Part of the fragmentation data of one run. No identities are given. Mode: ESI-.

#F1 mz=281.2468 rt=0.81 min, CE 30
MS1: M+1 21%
281.2473:999

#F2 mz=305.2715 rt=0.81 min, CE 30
261.2630:669 168.1203:307 80.9253:213 80.9152:213 59.0147:999

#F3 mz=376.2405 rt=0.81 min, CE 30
280.2347:65 279.2276:34 126.0560:999

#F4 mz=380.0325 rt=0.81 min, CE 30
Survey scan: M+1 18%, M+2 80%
283.2667:35 78.9192:999

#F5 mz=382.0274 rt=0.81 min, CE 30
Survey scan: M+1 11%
80.9165:999 78.9194:54

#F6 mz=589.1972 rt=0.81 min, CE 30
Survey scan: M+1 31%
78.9186:999

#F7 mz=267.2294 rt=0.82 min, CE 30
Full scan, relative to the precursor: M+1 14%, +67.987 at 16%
267.2326:636 207.1797:160 98.9545:124 96.9604:191 80.9164:999 78.9170:222 59.0127:203

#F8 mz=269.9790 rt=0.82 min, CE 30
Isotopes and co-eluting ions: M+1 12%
80.9176:999

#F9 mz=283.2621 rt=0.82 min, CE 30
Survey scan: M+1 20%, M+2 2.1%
283.2629:999 279.2326:8 80.9160:5

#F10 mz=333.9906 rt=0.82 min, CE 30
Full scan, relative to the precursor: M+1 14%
78.9188:999

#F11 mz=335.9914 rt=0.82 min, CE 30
80.9168:999 78.9189:163

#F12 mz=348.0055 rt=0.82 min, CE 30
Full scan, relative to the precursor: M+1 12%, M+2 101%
78.9188:999

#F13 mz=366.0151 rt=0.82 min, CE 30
112.0372:58 78.9195:999 61.9865:43

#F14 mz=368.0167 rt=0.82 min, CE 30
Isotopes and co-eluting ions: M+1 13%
80.9168:999 78.9190:154

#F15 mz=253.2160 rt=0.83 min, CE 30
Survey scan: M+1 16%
253.2158:999

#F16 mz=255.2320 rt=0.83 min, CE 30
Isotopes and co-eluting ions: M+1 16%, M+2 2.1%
255.2315:999 237.2202:15

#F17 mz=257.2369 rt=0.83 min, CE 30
257.2381:999 255.2337:325 255.2185:115 96.9561:24 80.9146:22 78.9201:64 65.9975:19

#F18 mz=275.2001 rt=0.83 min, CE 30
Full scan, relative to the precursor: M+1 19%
275.1974:999 229.2039:203 83.0488:183 80.9168:441 59.0130:411

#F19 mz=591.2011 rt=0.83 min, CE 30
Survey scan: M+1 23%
406.2607:99 80.9163:999 78.9194:729

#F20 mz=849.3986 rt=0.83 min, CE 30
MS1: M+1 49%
755.5656:123 753.5599:929 80.9161:915 78.9189:999

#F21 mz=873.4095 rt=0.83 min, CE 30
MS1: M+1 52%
779.5775:39 78.9187:999

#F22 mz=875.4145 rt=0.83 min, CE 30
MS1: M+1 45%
875.4184:65 781.5836:164 779.5715:69 80.9169:803 78.9189:999

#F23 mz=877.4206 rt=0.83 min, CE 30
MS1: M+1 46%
877.4243:42 781.5853:174 80.9167:999 78.9188:227

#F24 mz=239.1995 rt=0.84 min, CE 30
161.0444:214 159.0912:999 113.0212:36 95.9753:116 91.0263:129 80.9179:273 79.9594:90 78.9175:599 71.0143:142 65.9993:55

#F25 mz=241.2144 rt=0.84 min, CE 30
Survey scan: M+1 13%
96.9548:84 80.9171:999 78.9211:949

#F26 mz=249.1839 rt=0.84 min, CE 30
248.9788:999

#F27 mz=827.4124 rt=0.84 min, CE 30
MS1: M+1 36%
827.4243:44 767.4564:42 753.5567:198 511.2809:333 275.2005:999 273.1838:177 253.0878:174 229.1916:33 80.9170:558 78.9193:470

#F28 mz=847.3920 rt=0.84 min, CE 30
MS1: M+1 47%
753.5540:567 751.5444:227 78.9189:999

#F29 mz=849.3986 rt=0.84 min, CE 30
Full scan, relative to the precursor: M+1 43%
849.4113:31 755.5692:35 753.5600:552 80.9169:999 78.9191:980

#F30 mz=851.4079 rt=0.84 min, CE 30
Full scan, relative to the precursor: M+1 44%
755.5679:45 80.9167:999 78.9189:256

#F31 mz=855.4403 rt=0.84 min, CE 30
855.4454:95 781.5838:106 302.2233:34 301.2176:999 275.1992:510 253.0914:72 80.9169:292 78.9187:111

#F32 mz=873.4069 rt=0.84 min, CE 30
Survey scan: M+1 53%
779.5883:62 779.5558:53 777.5562:49 78.9190:999

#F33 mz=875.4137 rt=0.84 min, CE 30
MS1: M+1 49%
875.4240:63 781.5890:135 779.5737:57 80.9168:834 78.9192:999

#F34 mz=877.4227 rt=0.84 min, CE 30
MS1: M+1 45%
877.4242:56 781.5925:163 80.9169:999 78.9188:224

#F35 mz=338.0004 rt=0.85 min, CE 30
80.9165:999

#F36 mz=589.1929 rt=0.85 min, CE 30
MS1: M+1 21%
78.9183:999

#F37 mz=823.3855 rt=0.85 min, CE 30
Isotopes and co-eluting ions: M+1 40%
729.5486:159 727.5954:37 727.5509:49 727.5315:85 80.9173:114 78.9181:999

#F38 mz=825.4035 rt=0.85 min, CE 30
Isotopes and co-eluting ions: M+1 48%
751.5635:38 751.5322:116 731.5772:49 729.5669:43 729.5238:46 80.9171:565 78.9189:999

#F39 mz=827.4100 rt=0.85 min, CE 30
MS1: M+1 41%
753.5618:362 731.5718:32 511.2854:178 275.1992:999 273.1865:143 253.0913:162 235.0784:49 80.9167:637 78.9189:585

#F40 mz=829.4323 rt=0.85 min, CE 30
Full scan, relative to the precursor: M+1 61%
755.5685:41 511.2845:61 276.2019:33 275.1999:999 253.0873:38 80.9165:394 78.9189:463

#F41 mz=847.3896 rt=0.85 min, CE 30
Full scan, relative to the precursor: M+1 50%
753.5601:802 751.5436:310 78.9191:999

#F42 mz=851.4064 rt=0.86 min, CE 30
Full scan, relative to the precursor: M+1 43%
755.5745:127 80.9172:999 78.9197:204

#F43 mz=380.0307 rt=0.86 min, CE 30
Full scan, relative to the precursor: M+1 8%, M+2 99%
78.9183:999

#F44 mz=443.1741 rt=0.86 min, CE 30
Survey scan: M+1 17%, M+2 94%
80.9165:128 78.9187:999

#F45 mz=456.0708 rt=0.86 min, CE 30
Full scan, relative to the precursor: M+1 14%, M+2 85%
332.1559:94 251.0949:49 126.0558:707 78.9182:999

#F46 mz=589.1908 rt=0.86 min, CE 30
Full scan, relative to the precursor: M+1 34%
78.9187:999

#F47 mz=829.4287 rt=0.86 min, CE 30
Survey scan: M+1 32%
767.5488:31 755.5767:173 755.5381:46 749.5369:51 749.5128:35 537.2805:34 511.2825:167 305.2450:32 301.2102:67 275.1973:999 253.0923:35 80.9161:485 78.9183:618

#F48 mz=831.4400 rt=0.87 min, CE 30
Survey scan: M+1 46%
781.5890:48 751.5454:378 751.4954:118 749.5436:47 304.2258:60 301.2055:40 276.1974:105 275.2129:62 275.1958:76 80.9169:999 78.9190:135

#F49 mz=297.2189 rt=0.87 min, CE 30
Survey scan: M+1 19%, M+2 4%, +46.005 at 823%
251.2383:999 80.9217:189 78.9170:187

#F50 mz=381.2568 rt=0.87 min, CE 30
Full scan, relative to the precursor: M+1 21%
363.2467:164 321.2445:103 301.2423:75 283.2617:72 199.1317:40 184.8267:58 182.8233:58 169.1213:93 80.9161:97 78.9195:999

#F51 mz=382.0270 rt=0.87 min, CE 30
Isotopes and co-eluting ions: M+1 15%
80.9171:999

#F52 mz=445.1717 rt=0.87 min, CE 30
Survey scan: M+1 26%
80.9170:999 78.9185:47

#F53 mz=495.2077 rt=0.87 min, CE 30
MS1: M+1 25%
347.2640:30 80.9164:999 78.9191:34

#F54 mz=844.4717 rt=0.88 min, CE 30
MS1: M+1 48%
750.5407:999

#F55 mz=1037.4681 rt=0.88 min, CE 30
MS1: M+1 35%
1037.4779:999 750.6130:9 750.5353:77 80.9185:33 78.9186:84

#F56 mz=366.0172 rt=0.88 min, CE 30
348.2631:999 347.2728:57 78.9189:864

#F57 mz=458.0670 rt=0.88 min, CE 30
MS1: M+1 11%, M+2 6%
332.1584:58 286.1196:80 251.1060:38 126.0562:903 80.9163:999 78.9185:81

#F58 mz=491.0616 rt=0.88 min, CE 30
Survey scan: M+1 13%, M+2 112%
80.9168:37 78.9190:999

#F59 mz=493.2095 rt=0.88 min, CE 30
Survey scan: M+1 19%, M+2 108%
80.9166:279 78.9191:999

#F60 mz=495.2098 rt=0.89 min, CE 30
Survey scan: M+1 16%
80.9170:999

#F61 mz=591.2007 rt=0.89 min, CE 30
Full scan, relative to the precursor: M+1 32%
80.9168:999 78.9190:768

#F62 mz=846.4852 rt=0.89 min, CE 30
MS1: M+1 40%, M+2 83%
846.4943:182 752.5549:999 750.5397:409

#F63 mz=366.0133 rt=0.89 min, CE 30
348.2599:999 347.2498:99 78.9188:904

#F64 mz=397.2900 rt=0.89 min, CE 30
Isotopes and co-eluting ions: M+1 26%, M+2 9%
365.2691:93 347.2589:999 80.9160:55 78.9192:96

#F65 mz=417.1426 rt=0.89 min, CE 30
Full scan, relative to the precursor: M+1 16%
325.1977:35 80.9169:999 78.9184:94

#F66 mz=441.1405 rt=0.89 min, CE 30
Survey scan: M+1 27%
80.9166:999 78.9202:153

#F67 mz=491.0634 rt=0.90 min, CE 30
78.9189:999

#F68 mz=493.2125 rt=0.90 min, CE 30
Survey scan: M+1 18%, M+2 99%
80.9171:286 78.9192:999

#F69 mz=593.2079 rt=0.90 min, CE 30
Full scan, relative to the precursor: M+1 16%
413.2895:78 363.2538:34 80.9165:999 78.9194:113

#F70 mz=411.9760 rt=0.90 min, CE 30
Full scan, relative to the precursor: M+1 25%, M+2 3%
248.9746:999 224.1336:105 173.0058:185 129.0156:160 113.0227:75 99.0441:210 80.9172:759 78.9164:625

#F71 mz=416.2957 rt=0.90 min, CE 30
80.9176:124 78.9183:999

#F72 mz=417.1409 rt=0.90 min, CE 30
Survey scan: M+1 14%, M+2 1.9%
80.9166:999 78.9187:105

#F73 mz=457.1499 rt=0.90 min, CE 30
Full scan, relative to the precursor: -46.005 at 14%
227.0252:67 127.0680:50 126.0577:50 96.9586:44 80.9155:385 78.9194:999 59.0141:34

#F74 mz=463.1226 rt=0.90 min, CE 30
406.2656:44 405.2797:177 258.0524:70 175.0022:145 80.9152:519 78.9187:999

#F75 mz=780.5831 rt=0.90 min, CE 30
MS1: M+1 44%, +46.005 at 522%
780.5900:999 750.5424:56 750.5206:157 494.3423:7 331.2664:5 331.2536:11 303.2311:51 78.9182:10

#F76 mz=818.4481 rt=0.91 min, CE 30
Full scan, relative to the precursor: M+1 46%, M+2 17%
780.5672:34 768.5579:34 744.5676:100 744.5311:117 724.5222:999 722.5249:33 722.5123:49 275.2053:30 80.9171:33 78.9191:62

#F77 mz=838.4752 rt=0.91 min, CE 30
838.4629:446 778.5813:376 764.5341:320 744.5859:302 744.5444:999 742.5416:859 742.5091:302 301.2081:50 281.2353:65 255.2254:77 80.9155:69

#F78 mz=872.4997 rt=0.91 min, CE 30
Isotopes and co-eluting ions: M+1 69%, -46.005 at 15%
872.5076:125 778.6901:49 778.5680:999 776.5587:361

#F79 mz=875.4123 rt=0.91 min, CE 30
781.5864:999 779.5753:361 80.9161:37 78.9188:49

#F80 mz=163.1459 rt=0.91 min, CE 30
80.9180:999 78.9188:66

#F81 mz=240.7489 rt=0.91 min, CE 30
240.7514:66 80.9172:999 78.9190:538

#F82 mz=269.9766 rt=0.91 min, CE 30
80.9165:999

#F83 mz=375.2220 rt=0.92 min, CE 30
375.2214:639 239.2386:999 220.1075:245 80.9154:235 78.9581:49 78.9183:886

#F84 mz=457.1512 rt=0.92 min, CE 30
227.0189:53 126.0575:79 80.9150:241 78.9191:999

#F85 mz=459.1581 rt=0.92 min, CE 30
80.9168:999 78.9203:576

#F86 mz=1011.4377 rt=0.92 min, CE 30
1011.4517:999 229.0108:5 80.9179:26 78.9198:152

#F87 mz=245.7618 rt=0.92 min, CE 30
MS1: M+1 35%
227.0252:999 164.8505:340 96.9600:280 80.9189:102 80.9142:324 78.9220:67

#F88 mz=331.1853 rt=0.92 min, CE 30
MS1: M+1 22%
229.0294:38 229.0121:102 227.0197:999 175.1128:44 96.9585:124

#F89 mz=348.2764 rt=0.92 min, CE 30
330.2478:999 184.1039:203 183.1058:169 183.0957:101 164.1526:448 163.1492:192 155.1043:62 124.0072:111 124.0025:251 112.0365:370 79.9557:45 78.9270:89 78.9187:244

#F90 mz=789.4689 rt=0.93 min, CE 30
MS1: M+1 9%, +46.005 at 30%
80.9179:999

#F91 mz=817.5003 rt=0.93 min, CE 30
817.5122:999 785.5389:31 743.5672:12 743.5350:54 735.4942:18 723.5286:29 78.9178:8

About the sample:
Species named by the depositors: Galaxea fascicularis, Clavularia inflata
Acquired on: ABI Sciex 6600 TripleTOF
Preparation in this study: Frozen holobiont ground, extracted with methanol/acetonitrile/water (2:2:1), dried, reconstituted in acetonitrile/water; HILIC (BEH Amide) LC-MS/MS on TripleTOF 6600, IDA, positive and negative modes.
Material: whole coral holobiont
Method: HILIC, negative mode
Time: 72 h
Treatment: heat stress (33 °C)
Run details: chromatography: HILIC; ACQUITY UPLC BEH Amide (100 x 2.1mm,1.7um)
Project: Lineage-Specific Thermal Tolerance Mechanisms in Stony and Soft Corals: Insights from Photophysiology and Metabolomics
